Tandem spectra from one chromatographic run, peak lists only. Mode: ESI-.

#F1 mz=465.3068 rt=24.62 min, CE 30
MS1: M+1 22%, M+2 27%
{"mz": 59.0137, "int": 999}
{"mz": 126.8307, "int": 149}
{"mz": 375.2754, "int": 141}
{"mz": 405.2836, "int": 211}

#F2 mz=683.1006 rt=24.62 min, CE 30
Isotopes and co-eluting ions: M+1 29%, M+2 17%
{"mz": 83.0564, "int": 831}
{"mz": 110.1426, "int": 826}
{"mz": 115.9915, "int": 948}
{"mz": 170.7865, "int": 909}
{"mz": 296.7833, "int": 925}
{"mz": 443.1949, "int": 999}

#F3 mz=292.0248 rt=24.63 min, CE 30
{"mz": 54.0698, "int": 344}
{"mz": 59.0140, "int": 489}
{"mz": 61.9884, "int": 999}
{"mz": 113.0121, "int": 298}
{"mz": 158.0641, "int": 288}
{"mz": 248.2024, "int": 704}

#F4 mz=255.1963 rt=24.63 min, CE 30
{"mz": 255.2036, "int": 28}
{"mz": 255.2328, "int": 999}

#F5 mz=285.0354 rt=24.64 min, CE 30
{"mz": 59.0137, "int": 187}
{"mz": 110.9898, "int": 55}
{"mz": 117.0873, "int": 47}
{"mz": 121.0293, "int": 999}
{"mz": 203.0329, "int": 307}

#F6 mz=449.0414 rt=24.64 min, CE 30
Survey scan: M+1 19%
{"mz": 55.0680, "int": 120}
{"mz": 81.9562, "int": 111}
{"mz": 121.0295, "int": 527}
{"mz": 141.0172, "int": 357}
{"mz": 203.0329, "int": 999}
{"mz": 420.0016, "int": 131}

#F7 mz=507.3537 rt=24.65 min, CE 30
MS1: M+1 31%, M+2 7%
{"mz": 59.0137, "int": 999}
{"mz": 146.9656, "int": 247}
{"mz": 178.9884, "int": 199}
{"mz": 278.9630, "int": 215}
{"mz": 405.2869, "int": 230}

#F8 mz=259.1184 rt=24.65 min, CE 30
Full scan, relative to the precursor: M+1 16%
{"mz": 57.0455, "int": 298}
{"mz": 59.0141, "int": 332}
{"mz": 76.9461, "int": 369}
{"mz": 94.9249, "int": 328}
{"mz": 121.0297, "int": 999}
{"mz": 185.0024, "int": 336}
{"mz": 259.1204, "int": 656}

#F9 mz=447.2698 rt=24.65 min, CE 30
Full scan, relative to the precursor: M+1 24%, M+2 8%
{"mz": 59.0139, "int": 304}
{"mz": 65.0151, "int": 234}
{"mz": 118.9695, "int": 276}
{"mz": 119.9469, "int": 697}
{"mz": 141.0175, "int": 528}
{"mz": 150.0830, "int": 216}
{"mz": 175.8475, "int": 306}
{"mz": 251.0399, "int": 232}
{"mz": 283.2648, "int": 999}
{"mz": 365.2661, "int": 558}

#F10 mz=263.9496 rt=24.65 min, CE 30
{"mz": 54.5652, "int": 999}
{"mz": 96.2766, "int": 912}
{"mz": 114.9888, "int": 883}

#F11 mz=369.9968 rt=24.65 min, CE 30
{"mz": 59.0138, "int": 999}
{"mz": 61.9883, "int": 335}
{"mz": 141.0173, "int": 398}
{"mz": 206.0063, "int": 184}
{"mz": 284.3254, "int": 164}

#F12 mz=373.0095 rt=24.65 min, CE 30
{"mz": 59.9095, "int": 174}
{"mz": 61.9882, "int": 999}
{"mz": 127.0014, "int": 365}
{"mz": 141.0168, "int": 336}
{"mz": 143.9915, "int": 223}
{"mz": 274.7479, "int": 194}

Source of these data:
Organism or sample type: Caenorhabditis elegans
Acquired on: Thermo Orbitrap ID-X Tribrid
Run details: genotype: wild type; medium: NGM plates with OP50, 51 mM NaCl; material: whole worms (day 1 adults); method: negative mode lipidomics, C18; time: day 1 adult; sample source: C.Elegans tissue
Data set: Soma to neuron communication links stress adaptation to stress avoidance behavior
